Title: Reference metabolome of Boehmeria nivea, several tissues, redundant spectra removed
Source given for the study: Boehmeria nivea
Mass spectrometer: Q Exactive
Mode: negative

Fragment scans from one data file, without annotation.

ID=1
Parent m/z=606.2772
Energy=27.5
MZ,I %
61.9883,100

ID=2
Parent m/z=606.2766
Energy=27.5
MZ,I %
61.9883,100
80.9651,7

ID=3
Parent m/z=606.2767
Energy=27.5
MZ,I %
61.9883,100

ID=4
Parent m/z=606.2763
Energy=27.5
MZ,I %
61.9883,100

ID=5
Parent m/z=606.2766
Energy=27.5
MZ,I %
61.9883,100

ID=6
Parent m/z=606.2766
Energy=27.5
MZ,I %
61.9883,100

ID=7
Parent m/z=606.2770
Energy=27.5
MZ,I %
61.9883,100
80.9651,4
227.1288,4

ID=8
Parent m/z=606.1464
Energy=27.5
MZ,I %
59.0138,4
61.9883,100
255.0296,5
283.0248,5
446.0854,8
561.3268,3
562.3307,4

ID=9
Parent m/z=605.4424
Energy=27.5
MZ,I %
61.9882,5
171.1021,4
235.1703,7
275.2027,10
293.2115,22
309.2046,4
311.2227,100
312.2276,4

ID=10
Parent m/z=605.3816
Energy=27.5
MZ,I %
93.0346,5
165.1283,29
244.1077,7
247.2065,16
273.1859,7
291.1964,100
292.2000,5
313.1782,25
605.3823,46

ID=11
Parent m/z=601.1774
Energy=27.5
MZ,I %
96.9599,4
108.0217,60
109.0297,13
152.0114,51
153.0193,28
285.0613,100
286.0639,3

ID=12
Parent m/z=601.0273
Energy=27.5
MZ,I %
59.0138,100
159.0149,76
174.9924,19
201.0254,27
217.0028,55
301.0266,59
317.0041,39
359.0147,21
459.0158,18
541.0060,44

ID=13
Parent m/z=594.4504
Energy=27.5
MZ,I %
87.0452,4
131.0708,7
337.3480,11
383.3528,10
438.3915,4
558.4731,100
558.5599,5
559.4746,10
594.4546,14

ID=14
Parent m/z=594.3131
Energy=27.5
MZ,I %
61.9883,100

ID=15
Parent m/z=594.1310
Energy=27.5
MZ,I %
61.9883,100
157.0139,3
307.0823,11
469.1343,8
513.1251,4

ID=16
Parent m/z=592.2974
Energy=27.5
MZ,I %
61.9883,100

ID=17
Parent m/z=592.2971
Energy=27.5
MZ,I %
61.9883,100
80.9651,6
295.2275,3
296.2314,6

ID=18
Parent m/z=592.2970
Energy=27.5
MZ,I %
61.9883,100

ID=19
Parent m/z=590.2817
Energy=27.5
MZ,I %
61.9883,100

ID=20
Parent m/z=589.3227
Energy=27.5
MZ,I %
75.0087,100

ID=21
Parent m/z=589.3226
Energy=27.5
MZ,I %
75.0087,100

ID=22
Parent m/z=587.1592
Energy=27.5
MZ,I %
78.9590,39
96.9694,4
152.9958,44
171.0064,18
245.0430,100

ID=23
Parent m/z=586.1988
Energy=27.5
MZ,I %
61.9883,100

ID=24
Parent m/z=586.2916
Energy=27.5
MZ,I %
78.9590,21
168.0430,5
197.1182,9
199.1339,4
211.1338,11
224.0691,9
293.2120,9
311.2227,27
536.2991,100
537.3021,6

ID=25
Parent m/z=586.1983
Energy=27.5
MZ,I %
61.9883,100

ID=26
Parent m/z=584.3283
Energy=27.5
MZ,I %
61.9883,100

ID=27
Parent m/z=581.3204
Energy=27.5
MZ,I %
61.9883,100

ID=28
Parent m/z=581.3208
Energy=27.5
MZ,I %
61.9883,100

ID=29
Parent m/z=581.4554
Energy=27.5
MZ,I %
279.2328,100
280.2357,4
581.4553,55

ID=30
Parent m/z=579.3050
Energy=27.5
MZ,I %
61.9883,100
